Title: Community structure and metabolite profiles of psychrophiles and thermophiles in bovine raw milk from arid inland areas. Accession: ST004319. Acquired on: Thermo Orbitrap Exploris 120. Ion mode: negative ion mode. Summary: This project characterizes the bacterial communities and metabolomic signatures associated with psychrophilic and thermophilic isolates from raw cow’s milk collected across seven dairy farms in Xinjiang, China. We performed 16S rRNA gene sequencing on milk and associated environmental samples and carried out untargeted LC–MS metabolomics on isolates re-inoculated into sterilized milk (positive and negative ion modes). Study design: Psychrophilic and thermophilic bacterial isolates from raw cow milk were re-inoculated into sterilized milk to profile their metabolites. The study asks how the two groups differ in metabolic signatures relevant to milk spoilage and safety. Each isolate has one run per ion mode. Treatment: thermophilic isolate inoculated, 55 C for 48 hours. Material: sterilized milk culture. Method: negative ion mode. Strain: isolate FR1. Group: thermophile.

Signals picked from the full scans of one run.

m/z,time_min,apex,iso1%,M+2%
349.242,6.82,1.0e5,-,-
743.549,6.82,2.5e5,70,-
629.520,6.82,2.0e5,-,-
611.117,6.82,1.9e5,-,-
277.167,6.82,1.7e5,-,-
855.662,6.82,1.3e5,-,-
638.290,6.82,1.3e5,-,-
736.524,6.82,1.2e5,-,-
683.508,6.82,1.1e5,-,-
725.998,6.82,1.0e5,-,-
586.417,6.83,2.7e5,-,-
794.552,6.83,1.9e5,-,-
469.334,6.83,1.9e5,-,-
823.585,6.83,1.6e5,-,-
649.317,6.83,1.5e5,-,-
391.253,6.83,1.5e5,-,-
688.531,6.83,1.4e5,-,-
776.556,6.83,1.3e5,-,-
679.386,6.83,1.1e5,-,-
707.151,6.83,1.1e5,-,-
763.150,6.83,1.0e5,-,-
533.140,6.83,1.0e5,-,-
652.412,6.83,2.4e5,-,-
699.983,6.83,1.4e5,-,-
781.096,6.83,1.1e5,-,-
172.958,6.83,8.8e4,-,-
377.242,6.84,2.8e5,-,-
634.475,6.84,2.6e5,47,-
287.045,6.84,2.4e5,-,-
721.246,6.84,1.5e5,-,-
395.230,6.84,1.4e5,-,-
710.471,6.84,1.1e5,-,-
705.473,6.84,1.4e5,-,-
713.485,6.85,2.3e5,-,-
551.310,6.85,1.8e5,54,-
731.483,6.85,1.8e5,-,-
825.613,6.85,1.5e5,-,-
213.187,6.85,1.5e5,-,-
256.237,6.85,1.5e5,-,-
496.337,6.85,2.7e5,-,-
740.986,6.85,2.6e5,-,-
708.493,6.85,2.4e5,-,-
593.263,6.85,2.2e5,-,-
730.579,6.85,2.2e5,-,-
594.265,6.85,1.7e5,-,-
831.431,6.85,1.7e5,-,-
439.214,6.85,1.6e5,-,-
868.646,6.85,1.4e5,-,-
116.072,6.85,1.3e5,-,-
533.229,6.85,1.3e5,-,-
955.187,6.85,1.2e5,-,-
719.356,6.85,8.8e4,-,-
756.595,6.85,8.6e4,-,-
572.438,6.86,1.7e5,-,-
807.594,6.86,1.7e5,-,-
313.276,6.86,1.6e5,-,-
757.579,6.86,1.4e5,-,-
641.202,6.86,1.3e5,-,-
735.480,6.86,1.1e5,-,-
702.517,6.87,2.5e5,-,-
713.375,6.87,2.0e5,-,-
903.592,6.87,1.7e5,-,-
660.498,6.87,1.4e5,-,-
311.170,6.87,1.2e5,-,-
669.087,6.87,1.0e5,-,-
553.358,6.87,2.3e5,-,-
369.338,6.87,1.8e5,-,-
949.663,6.87,1.8e5,-,-
770.579,6.87,1.7e5,-,-
752.376,6.87,1.7e5,-,-
989.771,6.87,1.6e5,-,-
817.579,6.87,1.5e5,-,-
294.180,6.87,1.5e5,-,-
760.522,6.87,1.4e5,-,-
745.642,6.87,1.4e5,-,-
748.586,6.87,1.2e5,-,-
585.332,6.87,1.2e5,-,-
837.553,6.87,1.2e5,-,-
605.478,6.88,2.7e5,-,-
740.526,6.88,2.6e5,-,-
375.258,6.88,2.1e5,-,-
640.204,6.88,1.9e5,-,-
705.472,6.88,1.7e5,-,-
595.389,6.88,1.6e5,-,-
411.219,6.88,1.3e5,-,-
726.158,6.88,1.3e5,-,-
863.566,6.88,1.3e5,-,-
731.545,6.88,1.1e5,-,-
632.484,6.88,2.8e5,-,-
691.459,6.88,2.7e5,54,-
533.354,6.88,2.5e5,-,-
517.395,6.88,2.2e5,-,-
477.326,6.88,2.1e5,-,-
886.555,6.88,2.0e5,-,-
623.401,6.88,1.5e5,-,-
509.171,6.88,1.2e5,-,-
750.540,6.88,1.1e5,-,-
411.385,6.88,1.0e5,-,-
856.609,6.89,1.7e5,-,-
932.712,6.89,1.3e5,-,-
725.998,6.89,1.4e5,-,-
902.526,6.90,1.8e5,-,-
683.508,6.90,1.1e5,-,-
349.242,6.90,9.4e4,-,-
580.366,6.90,2.8e5,-,-
789.646,6.90,2.0e5,-,-
368.978,6.90,1.6e5,-,-
685.484,6.90,1.5e5,-,-
269.213,6.90,1.4e5,-,-
587.259,6.90,1.4e5,-,-
272.972,6.90,1.2e5,-,-
622.193,6.90,1.2e5,-,-
644.270,6.90,1.0e5,-,-
575.303,6.90,2.0e5,-,-
807.592,6.90,1.3e5,-,-
213.964,6.90,1.2e5,-,-
712.490,6.91,1.9e5,-,-
524.335,6.91,1.6e5,-,-
557.296,6.91,1.5e5,-,-
132.868,6.91,1.4e5,-,-
954.750,6.91,1.2e5,-,-
836.335,6.91,1.1e5,-,-
140.987,6.91,9.5e4,-,-
371.224,6.91,2.5e5,-,-
686.479,6.91,2.2e5,-,-
325.218,6.91,1.8e5,-,-
582.144,6.91,1.8e5,-,-
834.525,6.91,1.7e5,-,-
463.328,6.91,1.7e5,-,-
982.720,6.91,1.6e5,-,-
790.649,6.91,1.6e5,-,-
688.358,6.92,2.1e5,-,-
861.648,6.92,1.7e5,-,-
339.201,6.92,1.5e5,-,-
575.111,6.92,1.3e5,-,-
533.229,6.92,1.2e5,-,-
694.543,6.92,1.2e5,-,-
256.237,6.92,1.1e5,-,-
449.136,6.92,1.1e5,-,-
582.382,6.93,2.1e5,65,-
822.372,6.93,1.5e5,-,-
631.306,6.93,1.5e5,-,-
508.106,6.93,1.4e5,-,-
515.219,6.93,2.6e5,-,-
646.476,6.93,1.9e5,-,-
699.983,6.93,1.8e5,-,-
736.524,6.93,1.4e5,-,-
491.384,6.93,1.3e5,-,-
860.694,6.93,1.3e5,-,-
533.140,6.93,1.1e5,-,-
951.516,6.94,2.8e5,-,-
887.565,6.94,2.4e5,-,-
900.540,6.94,2.3e5,-,-
987.764,6.94,1.5e5,-,-
207.052,6.94,1.2e5,-,-
395.260,6.94,2.0e5,-,-
487.345,6.94,1.9e5,-,-
594.379,6.94,1.7e5,-,-
824.574,6.94,1.6e5,-,-
692.139,6.94,1.6e5,-,-
199.852,6.94,1.4e5,-,-
670.456,6.95,2.3e5,-,-
311.260,6.95,2.0e5,-,-
285.244,6.95,2.0e5,-,-
213.186,6.95,1.5e5,-,-
835.620,6.95,1.2e5,-,-
583.121,6.96,2.1e5,-,-
715.631,6.96,1.8e5,-,-
638.539,6.96,1.5e5,-,-
447.085,6.96,1.3e5,-,-
931.616,6.96,1.2e5,-,-
728.533,6.96,2.6e5,-,-
724.989,6.96,2.2e5,-,-
698.486,6.96,1.9e5,-,-
903.593,6.96,1.8e5,-,-
865.590,6.96,1.4e5,-,-
833.665,6.96,1.2e5,-,-
499.417,6.96,1.2e5,-,-
901.738,6.97,1.9e5,-,-
700.611,6.97,1.8e5,-,-
879.640,6.97,1.7e5,-,-
954.751,6.97,1.4e5,-,-
470.215,6.97,1.3e5,-,-
705.473,6.97,1.2e5,-,-
447.220,6.97,2.5e5,-,-
674.517,6.97,1.9e5,-,-
677.372,6.97,1.8e5,-,-
952.519,6.97,1.8e5,-,-
733.364,6.97,1.2e5,-,-
449.332,6.97,1.1e5,-,-
503.397,6.98,1.9e5,-,-
762.539,6.98,1.8e5,-,-
327.113,6.98,1.7e5,-,-
651.498,6.98,1.6e5,-,-
773.409,6.98,1.5e5,-,-
773.100,6.98,1.2e5,-,-
700.500,6.98,2.8e5,-,-
313.276,6.98,2.1e5,-,-
646.156,6.98,1.7e5,-,-
740.985,6.98,1.7e5,-,-
898.701,6.98,1.7e5,-,-
853.186,6.98,1.5e5,-,-
587.259,6.98,1.5e5,-,-
297.048,6.99,2.5e5,-,-
698.596,6.99,2.4e5,-,-
462.099,6.99,1.6e5,-,-
467.448,6.99,1.5e5,-,-
629.519,6.99,1.2e5,-,-
597.134,7.00,1.5e5,-,-
529.181,7.00,1.4e5,-,-
835.619,7.00,1.3e5,-,-
298.248,7.00,1.3e5,-,-
953.523,7.00,1.2e5,-,-
491.384,7.00,1.2e5,-,-
216.861,7.00,1.1e5,-,-
251.202,7.00,1.3e5,-,-
878.560,7.00,1.0e5,-,-
700.171,7.00,1.6e5,-,-
982.722,7.00,1.5e5,-,-
717.474,7.00,1.5e5,-,-
407.188,7.00,1.4e5,-,-
411.386,7.00,1.3e5,-,-
740.483,7.01,2.2e5,-,-
862.555,7.01,1.9e5,-,-
411.219,7.01,1.5e5,-,-
650.469,7.01,1.5e5,-,-
576.187,7.01,1.4e5,-,-
731.486,7.01,1.1e5,-,-
464.128,7.01,1.0e5,-,-
631.305,7.02,2.1e5,-,-
309.102,7.02,1.6e5,-,-
692.139,7.02,1.6e5,-,-
688.531,7.02,1.4e5,-,-
888.680,7.02,1.3e5,-,-
256.237,7.02,1.2e5,-,-
775.549,7.02,2.5e5,-,-
494.362,7.02,2.0e5,-,-
727.668,7.02,1.8e5,-,-
587.127,7.02,1.7e5,-,-
698.389,7.02,1.4e5,-,-
891.174,7.02,1.3e5,-,-
622.192,7.02,1.2e5,-,-
662.146,7.02,1.1e5,-,-
584.438,7.02,2.1e5,-,-
712.613,7.02,1.3e5,-,-
636.479,7.03,1.3e5,-,-
487.252,7.03,1.8e5,-,-
587.259,7.03,1.5e5,-,-
682.513,7.03,1.2e5,-,-
521.203,7.04,2.4e5,-,-
453.273,7.04,2.3e5,-,-
477.343,7.04,2.3e5,-,-
531.232,7.04,1.6e5,-,-
579.145,7.04,1.3e5,-,-
636.368,7.04,2.8e5,-,-
606.412,7.04,2.7e5,-,-
708.299,7.04,2.5e5,53,-
433.264,7.04,2.3e5,-,-
132.868,7.04,1.5e5,-,-
523.201,7.04,1.3e5,-,-
617.387,7.05,2.1e5,-,-
514.271,7.05,1.9e5,-,-
483.329,7.05,1.6e5,-,-
887.565,7.05,1.2e5,-,-
112.986,7.05,1.2e5,-,-
884.606,7.05,1.6e5,-,-
757.358,7.06,1.8e5,-,-
816.446,7.06,1.7e5,-,-
807.414,7.06,1.5e5,-,-
772.101,7.06,1.5e5,-,-
791.288,7.06,1.4e5,-,-
699.983,7.06,1.3e5,-,-
626.338,7.06,1.1e5,-,-
708.493,7.06,1.6e5,-,-
828.576,7.06,1.3e5,-,-
842.594,7.06,1.2e5,-,-
134.866,7.06,1.2e5,-,-
898.700,7.06,1.2e5,-,-
614.396,7.07,2.6e5,-,-
213.964,7.07,1.3e5,-,-
646.156,7.07,1.3e5,-,-
674.378,7.08,2.0e5,-,-
903.594,7.08,1.5e5,-,-
982.722,7.08,1.3e5,-,-
493.071,7.08,2.3e5,-,-
715.131,7.08,1.8e5,-,-
409.406,7.08,1.6e5,-,-
710.471,7.08,1.3e5,-,-
137.892,7.09,2.3e5,-,-
704.931,7.09,2.2e5,-,-
597.135,7.09,1.7e5,-,-
738.508,7.09,1.7e5,-,-
692.139,7.09,1.4e5,-,-
686.475,7.09,1.3e5,-,-
620.278,7.09,9.2e4,-,-
749.534,7.09,2.5e5,-,-
717.419,7.09,2.3e5,-,-
583.479,7.09,2.2e5,-,-
959.745,7.09,1.9e5,-,-
989.771,7.09,1.6e5,-,-
449.181,7.10,1.8e5,-,-
406.308,7.10,1.7e5,-,-
651.498,7.10,1.4e5,-,-
712.961,7.10,1.4e5,-,-
584.438,7.11,2.2e5,-,-
708.925,7.11,2.1e5,-,-
656.495,7.11,1.8e5,-,-
677.506,7.11,1.8e5,-,-
600.469,7.11,1.5e5,-,-
396.219,7.11,1.4e5,-,-
529.182,7.11,1.3e5,-,-
703.236,7.11,1.2e5,-,-
712.489,7.11,1.8e5,-,-
803.566,7.11,1.7e5,-,-
480.361,7.11,1.7e5,-,-
410.206,7.11,1.3e5,-,-
763.403,7.11,1.2e5,-,-
820.419,7.11,1.1e5,-,-
682.439,7.12,2.0e5,-,-
943.570,7.12,1.2e5,-,-
450.039,7.12,2.8e5,-,-
520.179,7.12,1.5e5,-,-
369.338,7.12,1.4e5,-,-
403.796,7.13,1.8e5,-,-
425.809,7.13,2.8e5,72,-
589.111,7.13,2.0e5,-,-
402.807,7.13,2.1e5,-,-
424.425,7.13,1.8e5,-,-
632.459,7.13,1.6e5,-,-
483.329,7.13,1.5e5,-,-
161.914,7.13,1.4e5,-,-
700.170,7.13,1.3e5,-,-
770.579,7.13,1.3e5,-,-
467.448,7.13,1.2e5,-,-
104.528,7.13,1.0e5,-,-
906.546,7.14,2.1e5,-,-
955.188,7.14,1.6e5,-,-
865.591,7.14,1.4e5,-,-
508.351,7.14,1.3e5,-,-
778.563,7.14,1.0e5,-,-
921.583,7.14,2.7e5,56,-
773.100,7.14,2.7e5,-,-
643.573,7.14,2.5e5,45,-
759.521,7.14,2.5e5,-,-
817.574,7.14,1.7e5,-,-
588.513,7.14,1.5e5,-,-
533.260,7.14,1.5e5,-,-
462.100,7.14,1.5e5,-,-
356.188,7.15,2.4e5,-,-
961.749,7.15,2.4e5,-,-
816.448,7.15,1.7e5,-,-
449.295,7.15,1.4e5,-,-
862.555,7.15,1.4e5,-,-
397.370,7.15,1.3e5,-,-
314.786,7.15,1.3e5,-,-
870.564,7.15,1.3e5,-,-
649.091,7.15,1.1e5,-,-
613.220,7.15,1.6e5,-,-
656.495,7.15,1.6e5,-,-
771.394,7.15,1.6e5,-,-
989.771,7.15,1.5e5,-,-
407.188,7.15,1.5e5,-,-
531.260,7.15,1.5e5,-,-
495.283,7.15,1.4e5,-,-
339.291,7.15,1.3e5,-,-
842.514,7.15,1.2e5,-,-
716.389,7.16,1.7e5,-,-
295.265,7.16,1.6e5,-,-
571.478,7.16,1.6e5,-,-
239.202,7.16,2.8e5,-,-
858.727,7.16,2.0e5,-,-
774.181,7.16,1.7e5,-,-
815.501,7.16,1.7e5,-,-
593.373,7.16,1.5e5,-,-
982.516,7.17,2.1e5,-,-
529.182,7.17,1.6e5,-,-
911.589,7.17,1.7e5,-,-
877.510,7.18,2.0e5,-,-
770.525,7.18,1.8e5,-,-
642.480,7.18,1.8e5,-,-
511.098,7.18,1.7e5,-,-
575.110,7.18,1.4e5,-,-
789.173,7.18,1.2e5,-,-
551.309,7.18,2.2e5,-,-
576.187,7.18,1.4e5,-,-
117.933,7.18,1.4e5,-,-
644.461,7.18,1.3e5,-,-
284.269,7.18,1.3e5,-,-
683.508,7.18,1.3e5,-,-
754.373,7.18,1.2e5,-,-
327.291,7.19,2.0e5,-,-
924.600,7.19,1.5e5,-,-
803.566,7.19,1.4e5,-,-
740.483,7.19,1.2e5,-,-
508.393,7.19,2.1e5,-,-
879.639,7.19,1.7e5,-,-
482.334,7.19,1.4e5,-,-
743.549,7.19,1.4e5,-,-
622.192,7.19,1.2e5,-,-
447.066,7.20,1.7e5,-,-
